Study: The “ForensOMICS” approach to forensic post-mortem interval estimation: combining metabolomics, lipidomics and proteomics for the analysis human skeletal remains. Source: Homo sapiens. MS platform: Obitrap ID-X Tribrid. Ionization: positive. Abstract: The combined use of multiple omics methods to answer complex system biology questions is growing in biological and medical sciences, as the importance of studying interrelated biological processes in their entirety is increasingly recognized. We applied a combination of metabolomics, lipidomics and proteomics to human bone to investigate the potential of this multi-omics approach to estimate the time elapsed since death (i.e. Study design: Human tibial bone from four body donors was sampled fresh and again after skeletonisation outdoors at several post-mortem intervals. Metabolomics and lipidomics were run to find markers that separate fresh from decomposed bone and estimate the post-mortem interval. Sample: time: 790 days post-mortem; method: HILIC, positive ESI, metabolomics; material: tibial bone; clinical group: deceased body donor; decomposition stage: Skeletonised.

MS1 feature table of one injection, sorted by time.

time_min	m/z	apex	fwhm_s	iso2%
8.22	364.1972	6.7e4	4	-
8.22	264.1311	6.6e4	4	-
8.24	414.1977	9.8e4	5	-
8.25	410.2028	1.6e5	5	-
8.25	306.8915	1.5e5	2	-
8.25	186.9803	1.1e5	2	-
8.25	143.9585	9.7e4	2	-
8.25	653.3245	5.5e4	6	-
8.25	502.1957	5.4e4	5	-
8.25	436.1799	5.2e4	5	-
8.25	455.2606	5.2e4	4	-
8.25	308.8873	5.1e4	2	-
8.26	481.2395	2.0e5	5	-
8.26	230.1604	7.3e4	4	-
8.26	212.1386	5.5e4	8	-
8.27	203.1383	9.2e4	5	-
8.27	410.2505	4.9e4	6	-
8.28	503.2216	4.9e4	6	-
8.29	126.0545	2.7e5	9	-
8.29	313.1973	1.2e5	5	-
8.29	478.9737	5.3e4	7	-
8.30	131.1173	2.1e5	2	-
8.30	775.9854	4.9e4	7	-
8.32	114.0909	1.6e5	5	-
8.32	301.1973	8.9e4	6	-
8.32	169.0966	8.4e4	5	-
8.32	208.1050	6.9e4	3	-
8.33	254.1128	5.7e4	6	-
8.33	462.2341	5.0e4	4	-
8.34	329.1446	1.1e5	6	-
8.34	141.0766	5.4e4	4	-
8.35	132.1014	2.7e5	7	-
8.35	216.1335	1.6e5	4	-
8.35	242.1603	1.1e5	4	-
8.36	202.1544	1.7e5	4	-
8.36	423.2234	7.2e4	3	-
8.36	484.2396	6.9e4	7	-
8.36	571.3436	5.8e4	4	-
8.37	345.2126	8.5e4	9	-
8.37	166.0833	8.5e4	4	-
8.37	254.1602	6.8e4	4	-
8.37	342.2125	6.1e4	6	-
8.37	646.4677	6.0e4	7	-
8.38	627.3083	5.8e4	5	-
8.41	126.0545	1.9e5	9	-
8.41	427.2660	5.7e4	5	-
8.42	444.2083	1.1e5	3	-
8.42	261.1800	1.0e5	5	-
8.42	513.3855	9.6e4	7	-
8.42	857.5974	8.2e4	8	-
8.42	508.3244	6.9e4	5	-
8.42	263.0078	6.3e4	3	-
8.42	696.3660	6.2e4	5	-
8.42	577.7430	5.8e4	6	-
8.42	435.2231	5.8e4	3	-
8.42	293.1574	5.5e4	3	-
8.42	533.7166	5.3e4	3	-
8.42	712.5064	5.2e4	17	-
8.43	271.1756	2.3e5	5	-
8.43	463.1906	1.9e5	4	-
8.43	156.0415	1.4e5	4	-
8.43	226.1543	1.3e5	5	-
8.43	497.2346	1.2e5	5	-
8.43	748.5357	9.7e4	5	-
8.43	775.4840	7.5e4	5	-
8.43	410.2372	7.4e4	5	-
8.43	740.4623	7.1e4	6	-
8.43	734.5215	7.0e4	6	-
8.43	816.6394	6.2e4	9	-
8.43	731.9589	5.9e4	12	-
8.45	173.4590	1.6e5	5	-
8.45	117.7251	1.6e5	6	-
8.45	118.4481	1.6e5	6	-
8.46	354.2129	1.6e5	5	-
8.46	400.1822	1.3e5	4	-
8.46	118.4505	9.7e4	3	-
8.46	117.7232	9.3e4	5	-
8.46	470.2235	6.7e4	5	-
8.47	200.1135	6.8e4	4	-
8.47	216.1448	6.8e4	13	-
8.47	280.0958	5.6e4	32	-
8.50	428.2133	6.7e4	3	-
8.50	398.2391	5.5e4	4	-
8.50	513.8876	5.3e4	9	-
8.51	370.1719	7.8e4	5	-
8.51	705.3196	4.9e4	4	-
8.52	200.1387	3.3e5	4	-
8.52	337.1861	1.9e5	5	-
8.52	689.9923	1.9e5	3	-
8.52	512.2455	1.8e5	3	-
8.52	645.9658	1.7e5	5	-
8.52	426.1978	1.6e5	9	-
8.52	704.5094	1.4e5	3	-
8.52	652.4098	1.3e5	3	-
8.52	596.3023	1.1e5	3	-
8.52	537.6749	9.6e4	3	-
8.52	775.9842	9.3e4	4	-
8.52	641.3242	8.8e4	2	-
8.52	471.2554	8.5e4	3	-
8.52	386.2393	8.4e4	3	-
8.52	493.6495	7.9e4	2	-
8.52	423.2743	7.8e4	2	-
8.52	301.1860	7.2e4	3	-
8.52	611.0514	7.1e4	2	-
8.52	596.3763	6.8e4	3	-
8.52	599.3783	6.4e4	3	-
8.52	565.3606	6.3e4	4	-
8.52	687.9324	6.1e4	6	-
8.52	491.8744	5.8e4	4	-
8.52	879.6100	5.7e4	2	-
8.52	534.2269	5.7e4	3	-
8.52	511.2501	5.6e4	3	-
8.52	471.2194	5.6e4	6	-
8.52	471.2917	5.4e4	3	-
8.52	420.2225	5.3e4	2	-
8.52	753.3875	5.3e4	3	-
8.52	993.7472	5.2e4	3	-
8.52	372.2235	5.0e4	4	-
8.52	196.1051	5.0e4	3	-
8.52	384.2353	4.9e4	5	-
8.56	413.2503	1.1e5	5	-
8.56	244.1648	9.4e4	5	-
8.56	631.2796	9.1e4	4	-
8.56	412.2549	7.2e4	3	-
8.57	538.2610	1.7e5	5	-
8.57	345.1439	1.4e5	4	-
8.57	609.2978	1.3e5	5	-
8.57	381.1745	8.7e4	3	-
8.57	560.2426	7.9e4	5	-
8.57	359.1919	5.2e4	2	-
8.58	306.8923	7.7e4	7	-
8.59	126.0545	2.3e5	8	-
8.59	583.2827	1.3e5	5	-
8.59	285.1912	1.0e5	5	-
8.59	313.1972	7.8e4	5	-
8.59	132.0762	6.6e4	5	-
8.59	558.4168	5.2e4	14	-
8.62	726.0211	1.9e5	14	-
8.62	173.4619	1.2e5	5	-
8.62	733.5167	1.1e5	5	-
8.62	215.1383	9.8e4	5	-
8.62	441.2087	9.7e4	4	-
8.62	687.4311	7.6e4	7	-
8.62	130.0857	5.5e4	4	-
8.62	552.3506	5.0e4	6	-
8.63	342.2128	3.2e5	3	-
8.63	313.1861	3.0e5	3	-
8.63	659.9818	2.9e5	3	-
8.63	173.4590	2.7e5	3	-
8.63	520.3315	2.4e5	4	-
8.63	571.9293	2.1e5	3	-
8.63	615.9554	2.0e5	3	-
8.63	537.2653	1.8e5	2	-
8.63	364.1950	1.7e5	2	-
8.63	791.5579	1.6e5	2	-
8.63	835.5848	1.5e5	2	-
8.63	755.5295	1.4e5	2	-
8.63	549.9165	1.4e5	13	-
8.63	428.2496	1.3e5	4	-
8.63	665.4181	1.3e5	3	-
8.63	645.9657	1.3e5	4	-
8.63	682.4959	1.3e5	3	-
8.63	748.5354	1.3e5	4	-
8.63	800.0581	1.3e5	3	-
8.63	229.1539	1.2e5	7	-
8.63	372.2589	1.2e5	3	-
8.63	497.2345	1.2e5	7	-
8.63	301.1860	1.1e5	2	-
8.63	125.9858	1.1e5	27	-
8.63	163.1088	1.0e5	5	-
8.63	335.1680	9.8e4	2	-
8.63	341.2177	9.7e4	2	-
8.63	777.5425	9.6e4	4	-
8.63	557.3278	8.7e4	5	-
8.63	709.4437	8.7e4	2	-
8.63	184.0938	8.6e4	3	-
8.63	880.1120	8.3e4	3	-
8.63	442.1927	8.3e4	2	-
8.63	440.2132	8.0e4	2	-
8.63	416.2850	8.0e4	10	-
8.63	584.3385	7.9e4	6	-
8.63	323.1682	7.9e4	2	-
8.63	510.3024	7.8e4	4	-
8.63	287.1817	7.7e4	4	-
8.63	365.1814	7.7e4	2	-
8.63	522.9997	7.6e4	4	-
8.63	139.1225	7.2e4	31	-
8.63	433.2829	7.1e4	8	-
8.63	508.3246	7.1e4	3	-
8.63	992.7436	7.1e4	7	-
8.63	532.2842	6.9e4	4	-
8.63	272.1232	6.9e4	5	-
8.63	460.3109	6.8e4	4	-
8.63	731.9590	6.6e4	4	-
8.63	621.8924	6.6e4	5	-
8.63	541.2600	6.6e4	6	-
8.63	401.2615	6.5e4	3	-
8.63	567.0259	6.5e4	3	-
8.63	315.2018	6.2e4	5	-
8.63	901.6236	6.1e4	3	-
